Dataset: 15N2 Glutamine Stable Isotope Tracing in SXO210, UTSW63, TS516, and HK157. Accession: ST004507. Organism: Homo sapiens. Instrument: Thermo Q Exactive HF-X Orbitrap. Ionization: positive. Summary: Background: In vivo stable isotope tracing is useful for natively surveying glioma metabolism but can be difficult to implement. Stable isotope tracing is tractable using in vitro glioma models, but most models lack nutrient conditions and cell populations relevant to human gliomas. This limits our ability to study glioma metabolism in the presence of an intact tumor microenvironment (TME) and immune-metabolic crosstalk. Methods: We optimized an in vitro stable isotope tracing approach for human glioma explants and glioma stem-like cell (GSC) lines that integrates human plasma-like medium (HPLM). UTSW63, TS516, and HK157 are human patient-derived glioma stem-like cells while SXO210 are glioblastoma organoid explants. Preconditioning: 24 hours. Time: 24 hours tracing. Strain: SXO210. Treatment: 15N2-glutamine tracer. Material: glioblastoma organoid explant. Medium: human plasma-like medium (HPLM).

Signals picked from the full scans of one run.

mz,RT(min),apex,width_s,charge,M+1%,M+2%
122.056,10.19,1.2e5,13,-,-,-
235.912,10.19,8.2e4,8,-,-,-
74.061,10.19,7.4e4,12,-,-,-
142.086,10.19,4.3e4,37,-,-,-
198.123,10.19,4.2e4,37,-,-,-
236.072,10.19,3.4e4,29,-,-,-
614.159,10.19,3.4e4,12,-,-,-
146.092,10.19,3.1e4,18,-,-,-
204.097,10.19,3.0e4,23,-,-,-
307.082,10.23,5.6e4,7,-,-,-
322.077,10.23,5.1e4,15,-,-,-
212.112,10.23,5.0e4,35,-,-,-
139.018,10.23,4.0e4,13,-,-,-
134.081,10.23,3.9e4,12,-,-,-
125.090,10.23,3.0e4,22,-,-,-
613.156,10.25,1.5e5,13,-,-,-
634.451,10.25,4.3e4,16,-,-,-
212.001,10.25,4.0e4,39,-,-,-
126.066,10.25,3.4e4,16,-,-,-
212.100,10.26,2.3e5,67,-,-,-
180.903,10.26,4.1e4,38,-,-,-
215.102,10.26,3.7e4,9,-,-,-
167.081,10.26,3.2e4,29,-,-,-
103.956,10.28,5.8e4,44,-,-,-
252.170,10.28,4.7e4,16,-,-,-
347.334,10.28,4.6e4,57,-,-,-
266.151,10.28,4.5e4,34,-,-,-
432.084,10.28,4.0e4,8,-,-,-
214.101,10.28,3.4e4,13,-,-,-
242.174,10.28,3.1e4,12,-,-,-
156.101,10.30,4.5e4,17,-,-,-
249.122,10.30,4.2e4,49,-,-,-
153.065,10.30,3.8e4,8,-,-,-
351.935,10.30,3.8e4,14,-,-,-
338.883,10.32,1.3e5,35,-,-,-
184.919,10.32,5.8e4,23,-,-,-
359.027,10.32,4.8e4,72,-,-,-
241.154,10.32,4.2e4,54,-,-,-
406.201,10.32,4.1e4,9,-,-,-
403.181,10.34,5.4e4,9,-,-,-
374.902,10.34,3.7e4,6,-,-,-
262.980,10.34,3.3e4,10,-,-,-
300.200,10.34,3.3e4,24,-,-,-
452.878,10.36,4.4e4,40,-,-,-
118.064,10.38,5.1e4,20,-,-,-
115.086,10.38,3.4e4,16,-,-,-
124.087,10.40,5.2e5,14,-,-,-
142.948,10.40,8.0e4,55,-,-,-
179.063,10.40,5.2e4,73,-,-,-
158.012,10.40,3.9e4,14,-,-,-
297.099,10.40,3.8e4,29,-,-,-
634.449,10.40,3.0e4,9,-,-,-
128.953,10.42,4.3e5,84,-,-,-
194.084,10.42,1.0e5,21,-,-,-
212.107,10.42,5.8e4,9,-,-,-
209.012,10.42,5.7e4,77,-,-,-
118.092,10.42,3.5e4,15,-,-,-
224.112,10.42,3.3e4,18,-,-,-
209.164,10.42,3.2e4,10,-,-,-
278.902,10.44,4.8e4,50,-,-,-
101.060,10.44,4.7e4,28,-,-,-
288.945,10.44,4.2e4,22,-,-,-
198.000,10.44,3.8e4,18,-,-,-
263.204,10.46,4.4e4,14,-,-,-
190.071,10.46,4.3e4,75,-,-,-
375.007,10.46,3.3e4,8,-,-,-
272.971,10.46,3.2e4,39,-,-,-
79.990,10.48,2.5e5,76,-,-,-
239.105,10.48,8.1e4,21,-,-,-
117.102,10.48,7.2e4,16,-,-,-
194.997,10.48,5.6e4,204,-,-,-
267.062,10.48,5.1e4,12,-,-,-
212.084,10.48,4.9e4,27,-,-,-
120.102,10.48,4.4e4,10,-,-,-
226.143,10.48,3.5e4,20,-,-,-
83.048,10.48,3.3e4,7,-,-,-
374.901,10.50,4.7e4,8,-,-,-
300.469,10.50,3.3e4,25,-,-,-
195.122,10.52,6.7e4,23,-,-,-
433.329,10.52,5.0e4,68,-,-,-
124.087,10.53,5.5e5,13,-,-,-
175.089,10.53,5.4e4,24,-,-,-
189.015,10.53,4.9e4,20,-,-,-
351.936,10.53,4.8e4,12,-,-,-
164.929,10.53,4.5e4,31,-,-,-
194.081,10.53,4.0e4,33,-,-,-
223.081,10.53,3.2e4,18,-,-,-
118.065,10.57,5.6e4,23,-,-,-
224.112,10.57,4.2e4,6,-,-,-
167.081,10.57,3.4e4,12,-,-,-
209.153,10.57,3.1e4,23,-,-,-
212.151,10.59,9.7e4,25,-,-,-
236.148,10.59,4.6e4,17,-,-,-
238.128,10.59,3.7e4,83,-,-,-
459.349,10.61,4.6e4,25,-,-,-
186.148,10.61,3.9e4,14,-,-,-
397.293,10.61,3.7e4,59,-,-,-
77.815,10.61,3.2e4,15,-,-,-
520.331,10.61,3.1e4,7,-,-,-
228.195,10.63,4.7e5,125,-,-,-
